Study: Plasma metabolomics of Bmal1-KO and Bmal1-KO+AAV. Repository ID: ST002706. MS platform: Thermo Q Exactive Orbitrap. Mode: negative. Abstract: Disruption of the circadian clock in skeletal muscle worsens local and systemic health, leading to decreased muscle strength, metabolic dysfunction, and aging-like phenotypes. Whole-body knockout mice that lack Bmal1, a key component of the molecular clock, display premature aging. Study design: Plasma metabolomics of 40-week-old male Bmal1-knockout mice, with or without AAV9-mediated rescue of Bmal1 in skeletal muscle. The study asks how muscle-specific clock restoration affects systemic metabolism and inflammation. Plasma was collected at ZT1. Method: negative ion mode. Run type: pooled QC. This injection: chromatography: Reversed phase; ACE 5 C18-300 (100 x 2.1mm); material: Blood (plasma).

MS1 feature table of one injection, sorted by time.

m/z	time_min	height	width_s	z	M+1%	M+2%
292.988	10.14	3.9e4	3	-	-	-
281.977	10.14	3.5e4	2	-	-	-
229.023	10.14	3.1e4	4	-	-	-
114.989	10.14	5.7e4	400	-	-	-
165.019	10.14	2.6e4	2	-	-	-
303.075	10.15	5.7e4	5	-	-	-
276.017	10.15	3.8e4	5	-	-	-
228.160	10.15	1.3e5	3	1	13	-
480.986	10.15	3.0e4	2	-	-	-
96.969	10.16	4.8e4	59	-	-	-
451.270	10.16	3.0e4	3	-	-	-
198.936	10.17	2.4e4	33	-	-	-
148.949	10.17	2.3e4	52	-	-	-
135.045	10.17	2.1e4	137	-	-	-
150.983	10.17	3.4e4	32	-	-	-
301.063	10.18	7.9e4	7	-	-	-
211.097	10.18	2.9e4	5	-	-	-
253.108	10.18	9.6e4	4	1	18	-
206.973	10.18	2.1e4	27	-	-	-
225.020	10.18	2.0e4	7	-	-	-
181.124	10.19	2.2e4	3	-	-	-
337.156	10.19	1.1e5	3	1	19	-
253.063	10.19	9.4e4	10	1	12	-
347.243	10.19	9.2e4	3	1	22	-
309.093	10.19	6.0e4	4	-	-	-
227.031	10.19	3.6e4	8	-	-	-
231.077	10.19	3.1e4	3	-	-	-
377.080	10.19	2.4e4	3	-	-	-
258.096	10.21	2.1e4	3	-	-	-
186.041	10.21	5.5e4	3	-	-	-
239.047	10.21	2.5e4	8	-	-	-
260.114	10.22	5.1e4	3	1	7	-
259.155	10.22	3.2e4	3	-	-	-
132.868	10.23	5.0e4	52	-	-	-
187.942	10.23	3.2e4	53	-	-	-
205.011	10.23	2.9e4	7	-	-	-
271.155	10.23	4.0e4	3	1	17	-
259.191	10.23	2.9e4	3	-	-	-
421.186	10.23	2.3e4	3	1	15	-
350.178	10.24	7.7e4	3	1	35	-
267.087	10.25	5.6e4	5	1	22	-
179.035	10.25	2.5e4	10	-	-	-
230.986	10.25	2.1e4	7	-	-	-
130.983	10.26	7.1e4	53	-	-	-
207.931	10.26	2.0e4	47	-	-	-
179.107	10.27	4.0e4	3	1	10	-
92.006	10.27	6.6e4	2	-	-	-
257.139	10.28	8.4e4	3	1	19	-
186.041	10.30	5.0e4	3	-	-	-
260.113	10.30	3.6e4	3	1	17	-
169.123	10.30	2.2e4	3	-	-	-
242.943	10.30	1.7e5	54	-	-	-
143.035	10.30	8.5e4	3	1	8	-
221.118	10.30	4.8e4	3	1	14	-
283.116	10.30	3.0e4	3	-	-	-
281.101	10.30	2.4e4	3	-	-	-
328.101	10.30	2.0e4	3	-	-	-
273.134	10.31	1.9e4	6	-	-	-
205.087	10.31	4.4e4	3	1	18	-
153.128	10.31	4.2e4	4	1	15	-
271.155	10.33	3.3e4	4	1	20	-
157.051	10.33	2.3e4	52	-	-	-
307.079	10.33	2.0e4	2	-	-	-
92.007	10.35	7.1e4	5	-	-	-
243.160	10.35	2.3e4	6	-	-	-
225.113	10.36	3.3e4	3	-	-	-
187.097	10.37	8.6e4	5	1	9	-
347.244	10.37	7.3e4	3	1	20	-
221.082	10.38	6.0e4	3	1	13	-
227.091	10.39	5.0e4	13	1	14	-
134.865	10.39	4.5e4	52	-	-	-
294.953	10.40	3.2e4	52	-	-	-
319.083	10.42	8.2e4	3	1	12	-
160.976	10.42	7.7e4	289	-	-	-
92.007	10.43	7.1e4	5	-	-	-
155.071	10.43	5.1e4	6	1	6	-
84.990	10.43	3.1e4	50	-	-	-
203.129	10.44	1.7e5	3	1	12	-
196.025	10.44	3.4e4	8	-	-	-
271.116	10.44	3.1e4	3	-	-	-
157.087	10.45	5.4e4	49	1	12	-
197.082	10.46	2.6e4	14	-	-	-
92.007	10.47	7.3e4	20	-	-	-
310.931	10.48	6.3e4	51	-	-	-
189.113	10.48	3.6e4	4	1	8	-
102.956	10.48	1.7e5	53	-	-	-
183.102	10.49	3.9e4	5	-	-	-
187.134	10.50	1.6e5	3	1	13	-
255.122	10.51	2.6e4	5	-	-	-
223.097	10.51	2.3e4	3	-	-	-
271.155	10.53	5.1e4	3	1	17	-
192.928	10.53	2.4e4	52	-	-	-
167.071	10.53	3.3e4	5	-	-	-
201.113	10.54	1.2e5	7	-	-	-
138.020	10.56	1.0e5	17	-	-	-
170.944	10.56	3.4e4	48	-	-	-
211.097	10.57	6.2e4	3	1	13	-
305.100	10.58	2.8e4	2	-	-	-
257.176	10.59	2.9e4	3	1	11	-
449.275	10.61	2.7e4	3	1	23	-
